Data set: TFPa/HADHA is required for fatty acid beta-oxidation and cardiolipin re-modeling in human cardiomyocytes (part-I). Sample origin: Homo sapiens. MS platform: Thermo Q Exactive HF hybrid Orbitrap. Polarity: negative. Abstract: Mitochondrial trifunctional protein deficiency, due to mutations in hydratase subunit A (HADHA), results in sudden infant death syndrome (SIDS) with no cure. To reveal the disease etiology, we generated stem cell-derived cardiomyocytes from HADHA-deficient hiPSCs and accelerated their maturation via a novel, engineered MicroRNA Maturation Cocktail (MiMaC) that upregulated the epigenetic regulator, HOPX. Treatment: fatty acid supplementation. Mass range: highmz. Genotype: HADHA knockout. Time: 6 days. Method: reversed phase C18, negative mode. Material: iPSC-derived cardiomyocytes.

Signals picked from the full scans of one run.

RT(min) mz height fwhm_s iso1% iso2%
3.62 1726.0070 4.6e4 2 - -
3.62 1607.9703 3.8e4 3 92 -
3.62 1268.8184 2.9e4 2 77 40
3.62 1711.9887 2.8e4 2 86 -
3.63 1583.9726 1.1e5 2 - -
3.63 1720.0061 4.4e4 2 77 48
3.63 1606.9550 1.9e4 3 - -
3.63 1577.9620 4.4e4 2 89 80
3.63 1540.2482 4.0e4 2 86 40
3.63 1681.9424 3.7e4 3 79 76
3.63 1629.9763 3.4e4 2 92 -
3.63 1539.7762 3.1e4 2 - -
3.63 1487.9828 2.8e4 2 84 48
3.63 1340.8589 2.8e4 2 80 44
3.63 1293.8440 2.1e4 2 84 59
3.63 1541.7834 1.8e4 1 - -
3.63 1601.9551 1.7e4 2 92 -
3.63 1696.0373 5.2e4 2 82 -
3.64 1584.9763 1.1e5 2 - -
3.64 1639.9871 3.0e4 1 - -
3.64 1701.9478 2.8e4 3 81 74
3.64 1605.9499 2.1e4 3 - -
3.64 1728.9621 1.8e4 1 123 -
3.64 1619.9490 1.1e5 3 101 -
3.64 1646.9727 9.3e4 3 90 56
3.64 1665.9768 5.0e4 3 96 -
3.64 1727.0103 4.2e4 3 - -
3.64 1662.9771 2.2e4 2 - -
3.64 1626.0143 4.4e4 3 98 58
3.64 1718.0181 3.7e4 3 101 -
3.64 1740.0031 2.5e4 3 89 89
3.64 1641.9326 2.3e4 3 84 -
3.64 1747.9788 2.0e4 3 - -
3.67 1271.6877 1.9e4 3 72 41
3.67 1331.7125 1.9e4 2 71 30
3.67 1249.7067 8.4e4 2 71 30
3.67 1225.6631 3.4e4 2 65 58
3.72 1213.7457 2.4e4 2 - -
3.72 1674.0026 2.0e4 3 102 -
3.73 1566.0306 3.9e4 2 100 -
3.73 1588.0110 3.5e4 2 101 -
3.73 1701.0290 2.3e4 3 68 -
3.73 1678.0478 2.3e4 4 79 41
3.73 1700.0242 2.6e4 3 - -
3.74 1614.0278 8.4e4 2 90 94
3.74 1638.0275 3.9e4 4 99 -
3.74 1671.9862 1.8e4 2 102 -
3.74 1592.0452 8.6e4 2 95 50
3.75 1695.8622 2.1e4 2 116 72
3.76 1948.2310 3.5e4 2 106 74
3.76 1970.2137 4.9e4 2 107 -
3.76 1618.0526 3.0e4 3 - -
3.76 1241.6765 2.5e4 2 81 43
3.76 1373.6830 1.9e4 3 65 71
3.77 1255.6940 1.4e5 3 70 30
3.77 1301.7007 7.0e4 2 70 27
3.77 1337.6989 4.5e4 3 76 31
3.77 1640.0411 4.1e4 4 76 36
3.77 1331.6865 3.4e4 2 63 42
3.77 1739.5577 2.7e4 1 110 -
3.77 1397.7241 2.6e4 3 76 29
3.77 1318.6882 2.4e4 3 68 26
3.77 1313.6523 2.3e4 3 72 55
3.77 1516.8427 2.3e4 3 94 55
3.77 1207.6264 2.1e4 2 67 -
3.77 1353.6706 1.9e4 3 79 -
3.77 1383.7090 1.7e4 3 80 -
3.77 1236.6861 1.1e5 2 70 33
3.77 1291.6739 6.6e4 3 64 64
3.77 1249.6810 6.5e4 3 73 25
3.77 1231.6516 4.9e4 2 65 -
3.77 1994.2122 4.2e4 2 95 66
3.77 1271.6640 4.1e4 3 70 40
3.77 1294.6516 3.9e4 3 52 38
3.77 1267.6249 2.2e4 2 82 98
3.77 1253.6346 2.0e4 3 72 -
3.77 1561.4633 1.9e4 2 113 -
3.77 1572.9592 1.7e4 1 115 -
3.77 1323.6835 1.7e4 3 71 34
3.77 1277.6747 3.5e4 3 72 -
3.79 1612.0165 1.8e4 2 104 -
3.83 1598.9657 2.0e4 2 100 82
3.84 1595.9926 3.5e4 1 101 -
3.84 1571.9513 3.3e4 2 91 73
3.84 1535.9702 2.7e4 2 76 -
3.84 1648.9857 4.2e4 2 - -
3.84 1259.7254 2.2e4 3 70 32
3.84 1667.9782 2.4e4 2 97 -
3.84 1358.9048 1.7e4 2 84 48
3.85 1621.9622 5.5e4 2 95 -
3.85 1585.9886 4.9e4 2 87 -
3.85 1579.9743 2.7e4 2 61 51
3.85 1598.0451 2.3e4 1 72 -
3.85 1661.9932 2.3e4 2 - -
3.85 1646.0132 7.0e4 2 105 -
3.85 1649.9861 4.7e4 3 - -
3.85 1628.0288 3.0e4 3 99 -
3.85 1728.0244 2.8e4 2 90 -
3.85 1670.0240 2.6e4 2 88 -
3.85 1408.9209 2.1e4 2 107 60
